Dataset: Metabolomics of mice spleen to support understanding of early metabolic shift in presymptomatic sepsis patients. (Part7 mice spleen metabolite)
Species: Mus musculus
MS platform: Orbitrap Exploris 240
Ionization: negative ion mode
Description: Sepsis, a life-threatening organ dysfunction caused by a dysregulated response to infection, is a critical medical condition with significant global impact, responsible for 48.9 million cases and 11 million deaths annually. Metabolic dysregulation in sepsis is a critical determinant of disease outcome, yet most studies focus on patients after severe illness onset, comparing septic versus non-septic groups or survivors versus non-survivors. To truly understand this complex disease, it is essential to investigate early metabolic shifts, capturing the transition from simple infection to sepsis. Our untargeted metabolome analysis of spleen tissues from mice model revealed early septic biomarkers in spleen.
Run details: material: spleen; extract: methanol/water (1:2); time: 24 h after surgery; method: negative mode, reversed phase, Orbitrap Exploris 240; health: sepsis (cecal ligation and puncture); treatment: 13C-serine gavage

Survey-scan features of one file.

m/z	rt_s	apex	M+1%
219.951	684	1.1e5	-
99.926	686	2.0e5	-
130.937	686	1.8e5	-
98.939	686	1.7e5	-
163.897	686	1.6e5	-
200.859	686	1.6e5	-
145.924	686	1.5e5	-
212.911	686	1.3e5	-
241.914	686	1.0e5	-
121.904	686	9.9e4	-
83.931	686	7.1e4	-
147.947	686	6.6e4	-
201.867	686	6.5e4	-
102.934	688	8.3e4	-
223.901	691	1.0e5	-
102.934	692	7.5e4	-
102.934	700	7.5e4	-
223.901	701	1.3e5	-
219.951	704	1.1e5	-
670.029	705	8.7e4	44
462.878	705	8.7e4	-
680.058	706	1.0e5	71
102.934	714	8.0e4	-
223.901	716	1.4e5	-
219.951	718	1.1e5	-
102.949	718	3.8e5	-
219.951	724	9.6e4	-
102.933	724	7.3e4	-
102.934	729	7.5e4	-
102.933	731	6.9e4	-
223.902	738	1.4e5	-
219.951	738	1.3e5	-
102.934	739	8.5e4	-
129.976	743	1.1e5	-
219.951	746	9.9e4	-
102.934	746	9.1e4	-
219.951	748	1.1e5	-
200.859	757	1.2e5	-
219.951	757	1.5e5	-
102.934	757	7.5e4	-
102.949	758	3.9e5	-
91.912	766	1.7e5	-
83.931	766	8.7e4	-
102.933	770	7.9e4	-
223.901	775	1.3e5	-
241.914	776	8.2e4	-
133.907	778	1.9e5	-
464.164	780	2.3e5	25
766.054	780	7.3e4	-
454.135	781	3.1e5	23
474.193	781	1.2e5	-
477.141	781	1.1e5	-
462.879	782	7.3e4	-
102.949	789	4.0e5	-
219.951	793	1.2e5	-
200.859	797	1.1e5	-
102.934	797	7.5e4	-
462.878	804	7.0e4	-
102.933	805	7.7e4	-
175.962	810	6.9e4	-
462.878	811	7.2e4	-
209.919	815	6.4e4	-
102.934	815	8.5e4	-
200.859	817	1.0e5	-
219.951	819	1.1e5	-
102.933	820	6.4e4	-
223.902	821	1.3e5	-
102.934	828	7.3e4	-
223.901	830	1.3e5	-
219.951	830	1.2e5	-
102.934	830	8.8e4	-
219.951	840	1.1e5	-
102.934	843	8.2e4	-
102.934	847	7.9e4	-
462.878	851	7.3e4	-
212.911	857	1.6e5	-
200.859	857	1.5e5	-
212.921	857	7.6e4	-
466.161	863	6.8e4	-
487.170	864	8.1e4	-
304.915	865	6.6e4	-
445.239	865	6.6e4	-
450.184	866	1.3e5	-
425.170	867	2.4e5	22
464.164	867	2.2e5	-
402.164	867	1.6e5	-
454.135	867	1.6e5	30
383.190	867	1.5e5	31
470.198	867	8.3e4	-
446.103	867	6.8e4	-
474.193	867	3.1e5	25
460.213	867	2.0e5	25
444.106	867	7.9e4	-
223.902	868	1.3e5	-
102.934	868	7.2e4	-
223.902	873	1.1e5	-
219.951	877	1.4e5	-
102.934	878	7.5e4	-
219.951	883	9.0e4	-
